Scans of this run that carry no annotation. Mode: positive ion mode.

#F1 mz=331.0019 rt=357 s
98.985[100]
269.267[61]
268.263[9]
176.989[9]
302.867[8]
258.877[7]
270.270[7]
174.992[5]

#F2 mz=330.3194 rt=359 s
268.263[100]
98.985[98]
269.267[81]
302.867[9]
258.877[7]
176.989[7]
174.992[5]

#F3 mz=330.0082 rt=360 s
268.263[100]
98.985[49]
269.267[21]

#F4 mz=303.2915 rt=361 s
241.235[100]
242.238[21]
240.232[18]
259.859[6]

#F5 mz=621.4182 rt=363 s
621.418[100]
104.107[2]
184.074[2]
110.041[1]
424.747[1]
143.123[1]

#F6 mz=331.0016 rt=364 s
98.985[100]
269.267[65]
268.263[10]
302.867[8]
176.989[7]
270.270[7]
258.877[7]
174.992[5]

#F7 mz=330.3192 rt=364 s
268.263[100]
98.985[98]
269.267[80]
176.989[7]
302.867[7]
258.877[6]
174.992[6]

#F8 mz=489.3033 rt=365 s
489.305[100]
264.040[16]
184.074[10]
104.107[2]
360.061[1]
397.352[1]
373.176[1]
166.114[1]
341.829[1]
126.088[1]

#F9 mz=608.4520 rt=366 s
608.452[100]
590.440[51]
572.430[24]
591.441[6]
184.074[4]
138.055[4]
554.424[3]
203.180[3]
534.995[3]
81.977[3]
511.062[3]
157.998[3]
153.909[2]

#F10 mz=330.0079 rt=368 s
268.263[100]
98.985[46]
269.267[20]

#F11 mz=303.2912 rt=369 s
241.235[100]
242.238[21]
240.232[17]
259.859[5]

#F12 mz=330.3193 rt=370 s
268.263[100]
98.985[95]
269.266[76]
176.989[8]
302.866[6]
174.992[5]
258.877[5]

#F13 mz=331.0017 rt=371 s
98.984[100]
269.266[70]
268.263[10]
176.989[8]
302.866[8]
270.270[7]
258.876[6]
174.992[5]

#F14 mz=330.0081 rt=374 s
268.263[100]
98.985[42]
269.267[21]

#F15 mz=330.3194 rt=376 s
268.263[100]
98.985[75]
269.267[65]
176.989[6]
302.867[4]
258.878[4]

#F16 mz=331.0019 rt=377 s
98.985[100]
269.267[86]
268.264[14]
302.867[10]
270.270[9]
258.877[8]
176.989[8]
174.992[4]

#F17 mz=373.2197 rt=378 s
373.220[100]
91.058[22]
287.008[13]
73.047[5]
93.055[4]
357.067[4]
286.011[3]
285.009[3]
264.880[3]
270.976[2]
305.019[2]
239.007[1]
278.866[1]

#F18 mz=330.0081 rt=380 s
268.263[100]
98.985[38]
269.267[19]

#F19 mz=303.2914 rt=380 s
241.235[100]
242.239[20]
240.232[18]
259.859[6]

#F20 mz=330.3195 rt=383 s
268.264[100]
98.985[82]
269.267[80]
302.867[6]
258.877[6]
176.989[5]
174.992[5]
270.270[4]

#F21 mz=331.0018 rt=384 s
98.985[100]
269.267[86]
268.263[13]
270.270[10]
258.877[9]
302.867[8]
176.989[8]
174.992[5]

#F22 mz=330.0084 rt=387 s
268.264[100]
98.985[34]
269.267[21]

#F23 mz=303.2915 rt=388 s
241.236[100]
242.239[20]
240.232[18]
259.859[6]
262.874[4]

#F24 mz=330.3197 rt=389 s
268.264[100]
269.267[65]
98.985[63]
302.867[5]
176.989[5]
258.877[4]

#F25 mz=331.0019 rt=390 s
98.985[100]
269.267[97]
268.263[13]
270.270[10]
176.989[9]
302.867[8]
258.878[7]
174.992[5]

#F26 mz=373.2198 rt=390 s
373.220[100]
91.058[22]
287.007[12]
73.047[5]
93.055[4]
285.010[3]
239.008[3]
357.067[2]
264.879[1]
278.868[1]
286.010[1]
301.061[1]
92.057[1]
305.019[1]
270.976[1]

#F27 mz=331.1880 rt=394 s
98.985[100]
269.267[83]
268.263[13]
270.270[12]
176.989[9]
302.867[9]
258.877[8]
174.992[4]

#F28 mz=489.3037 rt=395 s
489.304[100]
264.040[15]
184.074[6]
418.995[2]
362.782[2]
360.063[1]
203.902[1]

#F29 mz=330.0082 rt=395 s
268.264[100]
98.985[34]
269.267[21]

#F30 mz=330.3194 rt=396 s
268.264[100]
269.267[66]
98.985[52]
302.867[5]
258.878[4]
176.989[4]

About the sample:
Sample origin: Bathymodiolus childressi
Acquired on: Q Exactive
Preparation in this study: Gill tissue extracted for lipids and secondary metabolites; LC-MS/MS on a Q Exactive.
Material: gill tissue
Title: Bathymodiolus comp
Accession: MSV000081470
